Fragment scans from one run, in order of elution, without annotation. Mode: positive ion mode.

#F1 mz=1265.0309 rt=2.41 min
dominant:
644.0145
major:
645.0185
minor:
180.0614,226.9525,565.2379,648.0712,648.7541,737.0332,774.6961,888.8435,945.0256,952.8413,1007.0045,1138.8800,1152.1122,1166.4857,1260.3730
trace:
730.7296

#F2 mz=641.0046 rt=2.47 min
dominant:
602.0314
major:
226.9606,307.0414,307.8948,311.9799,313.0620,340.9419,359.2461,363.1916,380.2506,382.1852,411.0373,455.0130,470.9390,476.9731,503.1743,514.8823,535.1629,540.0172,582.0799,603.0320,627.0406

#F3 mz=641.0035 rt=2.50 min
dominant:
250.9905,313.1385,421.9019,601.2907,602.0333,603.0350,641.0045
major:
174.7854,210.1505,293.1390,323.2094,328.8591,336.8401,356.8784,391.9304,404.9705,433.1387,448.0751,449.0581,482.8221,518.7815,596.9575

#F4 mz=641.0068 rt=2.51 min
dominant:
602.0262,640.9987
major:
261.0590,285.9781,314.9722,387.2464,413.2411,453.0566,540.9037,601.9097,602.0707,603.0620
minor:
302.9774,336.9949,368.0789,433.2347,491.0776,496.2407,517.9486,518.7396,601.8087,637.9845

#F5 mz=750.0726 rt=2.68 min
dominant:
129.0548
major:
129.0858,175.0306,509.7271,705.9770
minor:
162.0543,389.0625,411.0283,418.8753,449.2170,461.0082,480.2394,494.8488,561.9988,617.9880,622.0359,639.9492,644.0027,678.0060,695.9651,697.9789,706.9791

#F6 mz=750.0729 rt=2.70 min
dominant:
129.0516
major:
448.9062,705.9702,706.9763
minor:
130.0411,201.0193,215.1354,325.1381,344.0662,347.8656,350.9060,421.0939,438.5312,461.7757,516.2824,540.0241,581.7715,602.0320,622.0618,644.0144,656.7759,696.9529

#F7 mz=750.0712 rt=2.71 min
dominant:
129.0526
major:
705.9775
minor:
128.9548,439.0396,446.1044,449.8869,452.0369,511.0054,571.8581,582.0049,592.8323,622.0384,623.0428,643.8474,644.0061,672.0754,677.9814,697.9963,705.9272,706.9906,709.9180,729.9300

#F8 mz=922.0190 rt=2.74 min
dominant:
922.0135
major:
452.2793,508.5750,519.1631
minor:
166.0528,185.0131,231.0438,375.2636,423.0204,451.9165,483.1465,503.9881,526.1426,532.9466,534.9663,565.9545,602.0289,605.0397,622.0234,676.7326,789.9981,813.3464

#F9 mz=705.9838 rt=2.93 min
dominant:
644.0053
major:
218.9171,219.0892,233.0958,602.0154,645.0126,689.6371,705.9813
minor:
118.9918,140.0655,168.0320,250.9301,288.0302,368.1361,374.8625,393.9569,422.8456,481.2126,503.1998,508.9421,518.0118,622.0199

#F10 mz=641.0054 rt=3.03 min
dominant:
602.0229
major:
149.0567,272.1271,300.9708,478.8770,517.9859,622.0306
minor:
250.9458,293.0906,313.7240,395.3058,427.9667,449.9754,506.8081,537.0973,560.8557,561.2925,564.7917,601.7326,601.9743,619.9571,638.6066

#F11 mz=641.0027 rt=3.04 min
dominant:
602.0165,603.0357
major:
158.9666,161.0141,177.0232,246.9371,351.1713,423.9115,436.9196,445.0254,451.1546,476.7265,477.9912,499.5642,515.0548,528.9573,539.9866,543.9570,545.9731,558.0451,592.0369,605.0474

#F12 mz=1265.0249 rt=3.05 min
dominant:
644.0043
major:
644.9990
minor:
501.3506,598.9211,644.0970,647.0142,658.1244,773.9672,790.6976,810.5620,835.9421,880.7563,906.9503,964.7095,986.9271,1040.9333,1065.8265,1088.7880,1089.6498,1090.0459,1142.7629,1230.4855

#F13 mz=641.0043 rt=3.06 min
dominant:
602.0087,602.0403
major:
142.9363,182.1227,204.9275,324.0764,332.9208,357.1997,385.1905,400.9861,460.0257,464.9293,482.9505,491.8904,516.6182,534.3481,534.7868,535.6983,583.0137
minor:
412.8173,531.2138,550.2208

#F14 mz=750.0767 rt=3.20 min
dominant:
129.0528
major:
622.0394,644.0101,705.9983
minor:
130.0517,227.0946,238.9502,321.1381,325.1562,342.9855,363.0023,442.2861,478.3059,480.3155,505.9611,520.0001,538.1429,540.7874,554.2789,590.9034,600.9335,679.9980

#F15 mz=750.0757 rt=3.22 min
dominant:
129.0513
major:
634.3198,705.9788
minor:
130.0557,195.0645,211.0285,216.1311,349.2204,445.1542,460.9486,475.1906,529.9023,562.0117,583.4304,602.0271,617.9728,627.9806,677.9365,692.8242,726.9828,727.4965,748.2332

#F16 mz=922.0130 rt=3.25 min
dominant:
922.0115
major:
445.1573
minor:
222.0826,223.0936,250.8068,423.9142,427.2245,431.1135,440.8859,445.0251,514.1091,535.5675,559.9544,596.0283,649.0034,670.7987,674.7449,681.8188,688.8622,763.1963,773.3566,788.0023

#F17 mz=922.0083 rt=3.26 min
dominant:
922.0139
major:
276.9659
minor:
220.9517,272.9435,285.9776,388.9287,472.8944,490.9456,501.2700,510.3845,534.7411,579.0723,618.0071,621.9685,644.0164,653.0732,658.6889,696.6617,699.8831,741.9135,778.2594,786.7928

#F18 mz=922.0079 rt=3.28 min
dominant:
922.0131
minor:
129.0515,210.8931,233.0933,329.1456,430.9714,449.0099,557.9785,600.9725,622.0078,652.8057,664.1576,670.1026,696.0079,720.3686,722.6718,783.2830,785.0322,795.1987,824.2691,874.1274,879.2337

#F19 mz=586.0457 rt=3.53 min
dominant:
558.0146
major:
127.9989,331.9604,351.9528,393.9802
minor:
105.9865,215.0340,218.0226,229.2180,280.9834,297.1418,299.1174,309.9687,322.9402,333.0211,350.9514,359.0059,450.8625,456.0072,557.9157,559.0071,586.0544

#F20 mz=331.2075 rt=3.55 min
dominant:
331.2073
minor:
121.0144,131.0701,137.0119,144.9747,149.0679,161.0502,171.0112,187.1048,188.8244,193.0884,230.0121,243.0928,250.8926,255.0924,259.0384,259.2475,264.9912,274.9806,295.1950,303.1857,329.1938

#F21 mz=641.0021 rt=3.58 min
dominant:
602.0223,603.0213
major:
145.0561,215.1648,268.1454,327.1503,445.0594,450.9789,495.1187,516.9984,519.0302,525.4338,538.0024,551.2255,602.9473
minor:
231.9268,337.9372,340.2327,366.1201,477.0146,558.2225,602.1085

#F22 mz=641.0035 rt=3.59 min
dominant:
602.0215
major:
214.0460,562.0253
minor:
121.0633,124.1117,386.2026,388.1076,394.9966,395.9595,408.8435,420.8635,457.2209,487.5126,520.2104,558.8108,572.1705,581.0895,585.0706,585.2599,603.0219,611.1484,619.9868

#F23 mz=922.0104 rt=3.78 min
dominant:
922.0117
minor:
130.0463,210.9523,239.2352,263.1317,301.0828,324.9116,357.0405,437.0373,471.1535,472.2162,522.8217,530.1910,557.1936,581.2944,614.0812,645.0267,652.1913,756.9554,758.1174,776.9836,789.9830

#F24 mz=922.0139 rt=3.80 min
dominant:
922.0167
minor:
190.8431,194.0605,239.1264,302.0459,318.2129,385.2293,432.1650,450.9057,511.0891,518.1527,519.0173,553.1095,559.2579,569.2220,578.9725,581.8671,593.0657,619.8206,709.1749,726.5834,817.3702

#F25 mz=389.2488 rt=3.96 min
dominant:
389.2523
minor:
114.9521,132.9895,149.0242,155.0090,163.1114,183.0633,185.0232,198.9979,199.0706,235.1915,245.9361,246.8893,263.0802,264.0727,275.1188,278.1366,285.0725,311.1915,312.1261,313.0815,332.9409

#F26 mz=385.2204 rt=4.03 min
dominant:
385.2225
minor:
102.0902,135.0866,139.0751,158.1650,191.0542,274.9899,285.0842,351.9424,383.2608
trace:
194.9663,216.9729,262.0756,279.1530

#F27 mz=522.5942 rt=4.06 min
dominant:
522.5899
major:
333.0806,386.9549
minor:
117.9634,123.0977,125.0673,133.0818,183.9838,201.0862,211.0004,222.1353,239.2195,249.0906,336.9308,346.1302,348.0693,351.0695,376.9511,446.2289,447.3845,461.0716,481.1220

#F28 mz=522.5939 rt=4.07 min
dominant:
522.5977
major:
115.0890,129.0740,149.0961,164.0125,239.0713,242.0378,243.0478,247.0161,296.3258,298.3582,329.0071,334.9381,408.1959,416.9871
minor:
143.0688,181.9479,257.1508,282.0151,290.8916,300.1285,367.1689

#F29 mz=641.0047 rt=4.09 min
dominant:
252.0827,367.0289,445.9851,533.3319,602.0173,603.0211
major:
129.0556,164.0025,250.9894,263.0890,282.9881,287.9456,295.1122,315.9478,427.2165,468.9809,501.4822,544.5776,549.7744,575.8837,601.9411,638.3069

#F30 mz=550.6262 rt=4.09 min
dominant:
550.6268
major:
111.0853,222.1195
minor:
123.0613,125.0577,131.0493,183.0987,202.0330,204.9976,221.0822,278.2013,285.0384,298.3596,340.2266,345.0771,374.9821,397.1145,404.9867,437.0853,459.0611,491.2899,548.2934

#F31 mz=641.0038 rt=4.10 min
dominant:
128.0697,144.0478,163.1041,191.1058,207.0556,227.1053,228.8083,340.8528,353.0468,365.1414,519.9980,562.9507,579.0663,597.3211,602.0225,637.0201,639.3072,641.0007
major:
303.1247,349.1664,426.3568,523.0359

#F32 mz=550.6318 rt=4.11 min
dominant:
550.6295
major:
115.9625,133.0807,238.0859
minor:
105.0296,124.0150,142.0045,158.9643,163.0764,203.0494,248.1266,269.0987,273.0765,287.1630,300.9006,312.1902,313.1780,339.0529,348.9141,354.9741,409.9757,506.5513

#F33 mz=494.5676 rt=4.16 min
dominant:
494.5640
major:
270.3187
minor:
121.1021,154.1013,194.9922,206.9258,250.0360,269.0835,272.0042,275.1575,291.0201,332.0748,352.9780,361.1318,410.0883,492.3262,492.5413

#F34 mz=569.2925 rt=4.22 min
dominant:
569.2949
major:
567.6301
minor:
117.0744,152.9878,193.0534,270.3087,284.0615,339.0299,339.9385,409.1087,422.2997,429.1766,437.0261,482.6618,485.1188,510.2248,523.2793,524.2992,531.2472,542.2889,566.6313,567.3652

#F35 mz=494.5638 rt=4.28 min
dominant:
494.5666
minor:
170.9543,224.0804,225.0926,247.0098,259.0823,263.1260,268.9817,273.0947,281.1685,312.2664,317.0712,341.1171,359.1713,387.0088,395.0508,411.9926,414.9065,443.0593,457.0573,466.1430,474.2320

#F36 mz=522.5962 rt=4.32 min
dominant:
522.6033
major:
270.3116
minor:
97.9910,113.9648,115.0744,181.1011,221.1131,241.0419,247.0636,269.3162,303.1860,307.1387,364.8366,376.0046,378.1704,382.2927,396.3194,399.8762,402.2032,451.1727,491.3059,503.3253

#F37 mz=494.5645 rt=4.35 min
dominant:
494.5610
major:
99.0812,106.0302,203.1052,318.9302,334.2041,351.9483,383.1591
minor:
131.0011,242.2941,272.3323,275.0540,299.2078,319.3440,369.0765,400.9544,406.9493,435.2350,453.2158,458.1909

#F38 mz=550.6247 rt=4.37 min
dominant:
550.6281
minor:
111.0812,115.0726,140.0497,141.0196,160.0497,205.0043,207.0318,226.0424,227.0587,298.3492,300.0478,301.1330,305.1271,376.9543,377.1156,409.1086,493.9948,500.4574,509.3214,530.2326,548.6354

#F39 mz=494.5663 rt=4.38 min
dominant:
171.0938,173.0620,207.0318,270.2758,458.9975,459.9886,478.8291
major:
355.2259,438.3888

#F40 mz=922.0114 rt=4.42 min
dominant:
922.0140
major:
243.1635,301.1402,605.6030
minor:
218.9306,252.0988,266.8939,296.0947,327.2206,344.9756,382.9769,391.9517,446.9706,452.1292,584.0701,622.0059,622.0451,695.0443,697.3907,709.2137,743.2546,753.0126

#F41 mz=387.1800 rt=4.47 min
dominant:
135.0818
major:
132.0242,136.0828,173.0955,174.0958,209.1139
minor:
107.0487,157.0130,177.0288,250.1357,251.9825,271.0246,309.0643,311.0755,329.0097,359.2350

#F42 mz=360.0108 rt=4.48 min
dominant:
115.0776
major:
97.0607,149.0240,179.0035,199.1481,298.9491
minor:
127.0743,163.0793,183.0253,207.0692,255.2190,275.1482,283.0838,302.2245,314.1987,344.1702

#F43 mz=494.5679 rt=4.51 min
dominant:
494.5652
minor:
161.0937,166.0990,185.0137,195.1353,205.0376,209.0392,235.1311,269.1480,270.3235,305.1481,353.2721,365.1591,406.3341,417.1051,435.2668,438.1613,492.5349

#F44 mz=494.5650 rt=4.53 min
dominant:
494.5652
major:
99.0884,231.1605
minor:
115.0753,161.0678,199.0107,227.1399,232.1677,246.9196,281.0597,300.0001,327.1910,330.9945,333.2360,335.0718,345.2134,346.2375,353.1692,385.1577,387.1548,398.2016,399.7584

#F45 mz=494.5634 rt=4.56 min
dominant:
494.5645
major:
209.1138,377.0239
minor:
130.9960,135.0789,185.0054,213.1625,232.0384,271.0755,274.0078,298.9775,311.0869,345.2509,367.1310,407.0657,414.0450,422.4599,427.0765,427.2565,450.4313,466.2262

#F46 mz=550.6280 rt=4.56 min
dominant:
550.6251
minor:
99.0199,107.0523,135.0824,169.1048,209.1165,219.0970,221.1222,261.1079,355.0887,387.0005,428.7113,437.1283,535.2360
trace:
177.0934,193.1217,247.0919,303.1427,319.2015,383.0610,430.6639,471.0355

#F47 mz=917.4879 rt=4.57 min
dominant:
209.1160
major:
125.0601,148.0838,231.1565,291.0628,429.0673,479.2644,488.3781,561.0037,603.3099,645.0140
minor:
112.0800,210.1202,302.1430,349.1674,420.1414,518.8246,532.3840,630.3282,696.3055,742.8189,832.9396

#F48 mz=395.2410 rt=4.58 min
dominant:
395.2392
minor:
125.0916,136.9184,172.0616,186.9613,207.0951,207.1777,251.2050,261.0820,279.9961,297.2319,308.1489,312.3137,318.2504,320.2048,333.0596,360.1896,379.2242

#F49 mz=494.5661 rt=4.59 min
dominant:
494.5692
major:
270.3204
minor:
108.0577,111.0810,177.0690,197.0503,221.1189,225.0402,242.2858,251.0296,268.3022,293.1671,299.1149,342.9877,360.2014,374.1649,381.9734,389.2359,417.0706,435.2093,442.9986,478.9670

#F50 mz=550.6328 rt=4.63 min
dominant:
550.6337
minor:
119.0838,135.0818,192.9728,215.1456,237.1287,258.1117,258.8305,287.0279,297.0369,298.3663,343.0322,349.9828,376.6621,398.9737,411.0868,443.0285,494.0081,495.0078,511.1615,547.7805
trace:
434.0881

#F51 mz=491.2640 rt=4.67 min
dominant:
135.0808,173.0940,209.1183
major:
95.0466,107.0507,136.0845,145.0649,191.1054,210.1219,228.1596,268.3010,324.2365
minor:
105.0211,105.0684,145.1004,161.1864,175.1049,187.0922,226.9798,268.1391,291.1192,359.2511

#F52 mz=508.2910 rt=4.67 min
dominant:
505.3374,506.3359
major:
97.0648,161.1024,173.0937,209.1196,383.0037,392.9816,398.9961,456.2322,469.0727,506.2627
minor:
134.9427,135.0806,136.9667,293.1064,305.1590,346.9870,352.1501,366.8735,445.1608,506.3958

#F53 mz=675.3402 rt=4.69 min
dominant:
209.1153
major:
103.0386,112.0836,135.0775,145.0662,146.0182,153.0599,155.0876,209.1541,237.1079,285.1734,301.1764,398.2238,544.2360,544.9629
minor:
111.0808,161.0955,219.0563,264.9943,483.2578,545.0173,564.1438

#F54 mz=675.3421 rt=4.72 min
dominant:
209.1171
major:
100.9501,145.0661,173.1005,210.1226,237.1125,249.0563,293.0866,335.2220,339.1303,345.2308,421.3299,534.9720,548.4810,611.2860,628.2904
minor:
135.0676,136.0756,239.1159,246.8928,454.2115,546.1741

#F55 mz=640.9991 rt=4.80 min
dominant:
172.9752,217.0424,251.1318,255.1728,279.1950,280.2629,320.1834,328.1930,333.0998,345.0222,464.9393,469.0493,503.1073,503.3149,508.2157,534.0219,574.9874,582.0294,585.3115,601.9856,602.0266,623.0316

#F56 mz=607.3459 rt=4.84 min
dominant:
209.1172
major:
135.0795,173.0924,190.0906,191.1118,210.1204,247.0768
minor:
116.0760,161.0975,163.0709,179.0422,244.0886,246.0452,251.1412,254.1662,288.0563,307.1806,335.0259,356.0706,359.0786,432.8525,529.0886

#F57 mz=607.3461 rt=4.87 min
dominant:
135.0818,209.1163
major:
173.0959,210.1224
minor:
103.0161,107.0486,115.0818,133.0516,133.0715,134.0735,165.0246,171.0972,172.1035,174.1033,175.1109,188.0946,335.0338,349.0113,361.2541,462.9730,469.4425,568.5332

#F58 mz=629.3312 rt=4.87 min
dominant:
629.3298
major:
173.1019,332.1755
minor:
136.0086,160.0466,225.0496,319.0044,326.9479,355.0710,396.8723,408.0009,419.0005,483.2887,488.9191,513.3074,558.0026,567.2751,570.0322,575.1040,608.3737,627.3481,627.3806

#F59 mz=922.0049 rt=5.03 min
dominant:
921.9955
minor:
199.1307,221.1118,303.1566,307.0738,323.1801,323.2311,330.0655,332.2226,344.9440,355.2251,375.0836,437.2708,534.4006,569.2695,643.0465,707.0370,711.0339,739.0120,763.9567,779.0389,792.8165

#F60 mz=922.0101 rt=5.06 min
dominant:
922.0071
minor:
158.8818,219.1470,235.1377,244.9312,252.9003,266.0928,283.0343,296.2361,316.8569,369.1487,373.1364,378.0993,441.0553,525.1594,530.2255,569.0427,614.3185,844.9320,878.8320,894.8613,902.4564

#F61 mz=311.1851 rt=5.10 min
dominant:
209.1167
major:
153.0572,191.1104
minor:
101.0227,111.0169,111.0426,111.0619,125.0540,137.1008,149.1047,179.0866,181.0493,181.0703,181.1177,185.0159,190.8697,195.0995,204.0861,208.1047,210.1186,237.1141,265.1749

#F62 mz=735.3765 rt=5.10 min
dominant:
209.1183
major:
135.0833
minor:
173.0980,210.1183,341.1716,568.2969
trace:
113.1312,132.0905,152.9572,161.0944,191.1005,199.0763,238.9848,285.0728,396.2459,466.3222,495.0866,567.2855,567.3293,572.9417,623.2979,679.4377

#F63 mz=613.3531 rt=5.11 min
dominant:
613.3567
major:
125.0618,434.9955
minor:
210.1366,227.0554,229.0778,239.0219,251.1283,303.1833,331.2144,387.6669,397.0403,413.2197,418.9945,436.1350,440.9286,463.2617,476.0013,533.0099,566.9903,597.3761,611.3553

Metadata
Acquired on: maXis
Method: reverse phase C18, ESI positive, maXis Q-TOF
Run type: blank
Study: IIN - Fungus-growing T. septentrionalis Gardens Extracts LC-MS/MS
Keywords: Trachymyrmex septentrionalis, Fungus-growing ants
Repository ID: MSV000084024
